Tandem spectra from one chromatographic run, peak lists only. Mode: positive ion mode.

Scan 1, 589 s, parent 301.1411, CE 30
(301.1413 1000), (217.6548 15)

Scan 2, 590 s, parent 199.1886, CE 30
(199.1886 1000), (100.0755 9), (82.9446 10), (80.9478 22), (74.0965 21)

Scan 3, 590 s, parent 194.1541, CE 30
(194.1539 1000), (135.0443 35), (104.0705 9), (98.0598 15)

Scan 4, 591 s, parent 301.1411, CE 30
(301.1838 6), (301.1415 1000)

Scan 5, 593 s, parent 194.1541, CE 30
(194.1539 1000), (135.0440 29), (104.0704 8), (98.0600 14)

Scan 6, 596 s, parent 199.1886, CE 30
(199.1887 1000), (100.0756 10), (80.9479 18), (74.0965 21)

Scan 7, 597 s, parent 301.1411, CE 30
(301.1414 1000)

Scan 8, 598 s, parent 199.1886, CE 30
(199.1888 1000), (100.0755 8), (80.9479 11), (74.0966 23)

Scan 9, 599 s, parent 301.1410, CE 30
(301.1417 1000), (88.1123 7)

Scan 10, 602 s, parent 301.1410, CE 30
(301.1416 1000), (300.9925 5)

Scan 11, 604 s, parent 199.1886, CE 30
(199.1887 1000), (100.0756 9), (82.9447 12), (80.9479 17), (74.0964 25)

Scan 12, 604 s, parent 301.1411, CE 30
(301.1415 1000)

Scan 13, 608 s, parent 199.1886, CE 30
(199.1886 1000), (82.9448 12), (80.9479 20), (74.0964 21)

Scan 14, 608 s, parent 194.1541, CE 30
(194.1539 1000), (135.0440 30), (98.0600 16)

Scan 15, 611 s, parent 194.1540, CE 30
(194.1539 1000), (135.0443 32), (104.0705 8), (98.0600 13)

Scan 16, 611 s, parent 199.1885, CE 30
(199.1887 1000), (100.0757 11), (82.9447 8), (80.9479 13), (74.0963 19)

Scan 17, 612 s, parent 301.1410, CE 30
(301.1417 1000)

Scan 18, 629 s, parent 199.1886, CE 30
(199.1886 1000), (80.9478 8), (74.0965 23)

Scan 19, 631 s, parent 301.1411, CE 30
(301.1416 1000), (300.9925 5)

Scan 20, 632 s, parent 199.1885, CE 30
(199.1886 1000), (100.0756 8), (80.9478 9), (74.0964 22)

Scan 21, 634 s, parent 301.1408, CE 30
(301.1417 1000), (106.0655 7)

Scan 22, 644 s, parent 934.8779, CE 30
(677.5528 19), (102.1277 1000), (85.1012 83), (74.0964 55)

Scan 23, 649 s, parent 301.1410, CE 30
(301.1418 1000)

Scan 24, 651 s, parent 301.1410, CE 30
(301.1414 1000)

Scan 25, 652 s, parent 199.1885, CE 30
(199.1887 1000), (100.0758 10), (84.0889 5), (80.9476 12), (74.0965 23)

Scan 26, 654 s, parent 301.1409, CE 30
(301.1842 6), (301.1416 1000), (300.9912 7)

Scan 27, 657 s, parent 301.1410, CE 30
(301.1417 1000), (300.9933 5)

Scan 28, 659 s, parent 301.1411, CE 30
(301.1412 1000), (214.1607 21)

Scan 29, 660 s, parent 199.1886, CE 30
(199.1886 1000), (100.0757 9), (82.9449 10), (80.9479 26), (74.0964 22)

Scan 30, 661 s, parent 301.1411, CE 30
(301.1413 1000), (109.9966 5)

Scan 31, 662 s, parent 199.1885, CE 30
(199.1886 1000), (100.0755 8), (82.9447 12), (80.9478 24), (74.0965 20)

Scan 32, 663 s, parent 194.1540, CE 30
(194.1539 1000), (135.0440 26), (98.0603 16), (84.0445 5)

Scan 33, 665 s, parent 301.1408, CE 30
(301.1418 1000), (190.9008 7)

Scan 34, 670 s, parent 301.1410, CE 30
(301.1415 1000), (213.1396 27)

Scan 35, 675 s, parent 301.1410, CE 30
(301.1414 1000), (213.1465 36)

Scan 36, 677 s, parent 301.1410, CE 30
(301.1412 1000), (216.7513 12)

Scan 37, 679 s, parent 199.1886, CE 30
(199.1888 1000), (100.0756 7), (82.9448 12), (80.9479 26), (74.0965 20)

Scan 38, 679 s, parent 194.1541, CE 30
(194.1539 1000), (135.0440 23), (98.0599 13)

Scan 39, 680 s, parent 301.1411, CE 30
(301.1413 1000), (216.7601 19)

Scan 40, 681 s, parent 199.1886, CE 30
(199.1887 1000), (82.9449 15), (80.9479 36), (74.0965 20)

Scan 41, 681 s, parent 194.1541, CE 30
(194.1539 1000), (135.0437 25), (98.0602 15)

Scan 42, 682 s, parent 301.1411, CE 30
(301.1414 1000)

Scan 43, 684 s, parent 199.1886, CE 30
(199.1886 1000), (82.9447 20), (80.9479 36), (74.0965 23)

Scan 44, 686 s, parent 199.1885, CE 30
(199.1886 1000), (100.0755 10), (82.9448 13), (80.9479 27), (74.0963 23)

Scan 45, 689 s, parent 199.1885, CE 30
(199.1886 1000), (82.9446 10), (80.9479 21), (74.0964 23)

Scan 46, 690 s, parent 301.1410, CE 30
(301.1413 1000), (218.9633 7)

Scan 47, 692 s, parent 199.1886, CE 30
(199.1886 1000), (100.0754 8), (82.9450 16), (80.9479 30), (74.0966 20)

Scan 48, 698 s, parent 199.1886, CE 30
(199.1887 1000), (80.9478 5), (74.0964 25)

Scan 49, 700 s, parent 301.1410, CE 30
(301.2888 30), (301.1415 1000), (300.9899 6)

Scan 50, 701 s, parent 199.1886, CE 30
(199.1887 1000), (100.0755 11), (82.9449 15), (80.9479 31), (74.0965 19)

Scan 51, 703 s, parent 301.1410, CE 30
(301.1411 1000), (245.0780 5)

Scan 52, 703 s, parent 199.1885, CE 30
(199.1887 1000), (100.0755 8), (82.9450 20), (80.9479 43), (74.0965 20)

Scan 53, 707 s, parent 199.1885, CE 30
(199.1886 1000), (100.0755 9), (82.9447 20), (80.9478 33), (74.0966 21)

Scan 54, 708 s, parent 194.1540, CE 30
(194.1539 1000), (135.0438 21), (98.0600 16), (84.0443 5)

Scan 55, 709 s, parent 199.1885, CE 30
(199.1886 1000), (100.0758 8), (82.9448 20), (80.9479 40), (74.0963 23)

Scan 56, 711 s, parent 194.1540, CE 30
(194.1539 1000), (135.0440 18), (98.0597 12)

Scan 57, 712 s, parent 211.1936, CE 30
(88.1121 1000), (80.9476 15)

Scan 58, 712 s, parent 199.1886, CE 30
(199.1886 1000), (82.9450 20), (80.9479 39), (74.0964 21)

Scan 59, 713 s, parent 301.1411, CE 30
(301.1414 1000), (218.9745 7)

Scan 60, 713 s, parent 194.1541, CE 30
(194.1539 1000), (135.0436 16), (98.0602 14)

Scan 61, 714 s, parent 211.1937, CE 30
(88.1122 1000)

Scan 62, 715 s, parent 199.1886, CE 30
(199.1887 1000), (82.9450 22), (80.9479 37), (74.0965 24)

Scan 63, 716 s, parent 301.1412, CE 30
(301.1414 1000), (220.0356 7)

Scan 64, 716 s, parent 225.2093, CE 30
(218.9682 12), (102.1278 1000), (88.1121 217)

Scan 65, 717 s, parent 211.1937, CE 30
(88.1122 1000), (82.9455 11)

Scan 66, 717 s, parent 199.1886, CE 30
(199.1887 1000), (82.9450 20), (80.9478 38), (74.0963 23)

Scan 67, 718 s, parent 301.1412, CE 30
(301.1414 1000), (88.1121 7)

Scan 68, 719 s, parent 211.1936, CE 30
(102.1282 13), (88.1122 1000)

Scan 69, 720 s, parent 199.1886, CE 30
(199.1887 1000), (100.0758 9), (82.9448 16), (80.9479 46), (74.0964 23)

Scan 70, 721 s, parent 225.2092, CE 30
(218.9776 13), (102.1277 1000), (88.1121 204)

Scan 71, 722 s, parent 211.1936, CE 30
(88.1121 1000)

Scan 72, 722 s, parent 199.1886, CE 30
(199.1886 1000), (82.9447 18), (80.9478 34), (74.0965 21)

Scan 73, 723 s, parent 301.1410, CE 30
(301.1414 1000), (88.1120 7)

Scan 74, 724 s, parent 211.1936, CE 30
(88.1121 1000)

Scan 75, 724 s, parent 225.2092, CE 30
(102.1278 1000), (88.1121 217)

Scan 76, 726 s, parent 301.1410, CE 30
(301.1414 1000), (88.1120 9)

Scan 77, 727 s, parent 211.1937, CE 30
(88.1121 1000)

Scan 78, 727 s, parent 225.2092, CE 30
(102.1278 1000), (88.1121 214)

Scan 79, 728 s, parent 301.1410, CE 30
(301.1416 1000), (88.1120 16)

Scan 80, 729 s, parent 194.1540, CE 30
(194.1539 1000), (98.0599 15)

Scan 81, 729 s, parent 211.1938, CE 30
(88.1121 1000)

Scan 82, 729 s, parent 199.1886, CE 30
(199.1887 1000), (100.0756 10), (82.9451 18), (80.9479 30), (74.0964 24)

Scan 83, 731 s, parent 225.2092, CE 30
(216.8592 10), (102.1278 1000), (88.1121 210)

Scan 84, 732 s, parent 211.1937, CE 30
(88.1121 1000)

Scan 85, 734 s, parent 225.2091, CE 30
(102.1277 1000), (88.1121 219)

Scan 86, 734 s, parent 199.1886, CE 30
(199.1886 1000), (100.0756 9), (82.9448 11), (80.9478 31), (74.0964 26)

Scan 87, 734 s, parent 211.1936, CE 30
(88.1121 1000)

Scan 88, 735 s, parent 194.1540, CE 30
(194.1539 1000), (98.0600 14)

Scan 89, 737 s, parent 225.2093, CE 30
(102.1278 1000), (88.1121 216)

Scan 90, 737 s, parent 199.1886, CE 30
(199.1887 1000), (100.0753 9), (88.1120 9), (82.9449 9), (80.9478 28), (74.0965 23)

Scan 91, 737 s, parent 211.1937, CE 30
(88.1121 1000)

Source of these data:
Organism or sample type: Homo sapiens
Acquired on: Thermo Q Exactive HF hybrid Orbitrap
Run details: material: iPSC-derived cardiomyocytes; time: 12 days; treatment: fatty acid supplementation; method: reversed phase C18, positive mode; genotype: wild type; mass range: lowmz
Data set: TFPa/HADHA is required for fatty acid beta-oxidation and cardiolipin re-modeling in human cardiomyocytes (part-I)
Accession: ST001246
